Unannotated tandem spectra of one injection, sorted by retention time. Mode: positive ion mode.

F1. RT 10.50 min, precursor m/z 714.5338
714.5375   100
158.9646   3
474.3476   3
226.9471   3

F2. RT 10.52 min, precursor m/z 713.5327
713.5295   100
355.0720   3
82.9468   3
357.2772   2
474.3408   2
711.4291   2
675.4877   2

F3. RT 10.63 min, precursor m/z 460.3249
460.3253   100
194.0276   16
195.0360   6
90.9769   2
107.9670   1
226.9553   1

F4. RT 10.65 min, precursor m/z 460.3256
460.3249   100
194.0281   18
195.0360   8
90.9780   3
184.8888   2
457.3171   2
165.1280   2
405.2509   2

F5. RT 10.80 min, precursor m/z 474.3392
474.3403   100
208.0437   11
209.0521   10
472.3348   6
471.3315   4
82.9467   4

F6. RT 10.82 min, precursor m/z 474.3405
474.3403   100
208.0451   14
209.0511   6
471.3364   4
184.8916   3
80.9486   3

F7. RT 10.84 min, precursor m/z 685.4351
685.4362   100
685.2982   1

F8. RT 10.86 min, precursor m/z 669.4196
669.4182   100
226.9539   2
90.9787   1

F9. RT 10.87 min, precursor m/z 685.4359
685.4353   100
685.5287   1

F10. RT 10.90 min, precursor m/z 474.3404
474.3401   100
208.0445   14
209.0509   8
210.0461   1

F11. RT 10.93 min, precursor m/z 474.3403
474.3401   100
208.0440   15
209.0510   6
210.0493   1

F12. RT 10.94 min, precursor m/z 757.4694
757.4684   100
226.9526   5
754.2620   4
419.2481   3
411.1894   3

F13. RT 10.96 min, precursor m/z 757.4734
757.4667   100
226.9540   6
216.9248   5
754.2334   4

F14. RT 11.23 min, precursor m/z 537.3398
537.3390   100
282.2819   10
299.3029   2
283.2845   2
281.2963   1
199.0944   1
499.2731   1
466.2530   1
90.9774   1
186.0831   1

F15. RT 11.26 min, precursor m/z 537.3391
537.3401   100
282.2801   80
283.2826   17
299.3064   17
281.2957   16

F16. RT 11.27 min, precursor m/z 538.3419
282.2802   100
538.3421   27
283.2840   21
299.3064   20
281.2957   20
300.3097   4

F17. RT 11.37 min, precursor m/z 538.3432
282.2802   100
538.3434   34
299.3054   20
283.2829   20
281.2958   18
300.3109   4

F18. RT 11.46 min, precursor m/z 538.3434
282.2808   100
538.3432   77
283.2839   22
299.3072   20
281.2971   14
300.3114   7

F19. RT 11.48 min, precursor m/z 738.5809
474.3396   100
475.3420   22
476.3423   12
226.9533   7
738.5781   7
669.4135   6

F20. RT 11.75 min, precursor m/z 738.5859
474.3407   100
475.3433   37
737.0089   27
736.5084   19
476.3394   12

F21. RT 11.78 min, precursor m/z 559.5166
559.5168   100
158.9650   8

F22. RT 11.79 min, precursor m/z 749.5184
749.5195   100
669.4179   7
90.9789   5
670.4183   5

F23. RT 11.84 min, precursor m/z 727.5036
727.5013   100
254.2095   18
685.4312   13
686.4422   10
669.4175   9
725.2408   9
226.9560   8
724.9836   8
462.3354   8
158.9660   8
90.9791   5
725.9932   5

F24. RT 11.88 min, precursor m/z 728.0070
728.0027   100
685.4294   16
686.4352   9
462.3471   6
254.2122   6

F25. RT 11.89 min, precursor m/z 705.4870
705.4860   100
226.9552   11
625.4200   6
80.9504   5
356.0629   5
537.3497   5

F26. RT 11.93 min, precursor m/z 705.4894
705.4868   100
625.3893   10
226.9528   8
702.9741   6
355.0743   6
702.4778   6
254.9062   6

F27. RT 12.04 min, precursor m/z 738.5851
474.3402   100
475.3445   34
226.9505   13
476.3423   11
738.5915   7
216.9257   6

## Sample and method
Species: Homo sapiens
Instrument: maXis
Preparation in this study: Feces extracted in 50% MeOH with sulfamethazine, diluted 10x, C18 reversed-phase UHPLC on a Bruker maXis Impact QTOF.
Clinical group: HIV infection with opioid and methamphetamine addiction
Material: feces
Method: C18 RP-UHPLC, Bruker maXis Impact
Extract: 50% methanol
Treatment: with buffer
Dataset: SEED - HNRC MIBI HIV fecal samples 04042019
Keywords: CMI, SEED, HIV, fecal, Human
Repository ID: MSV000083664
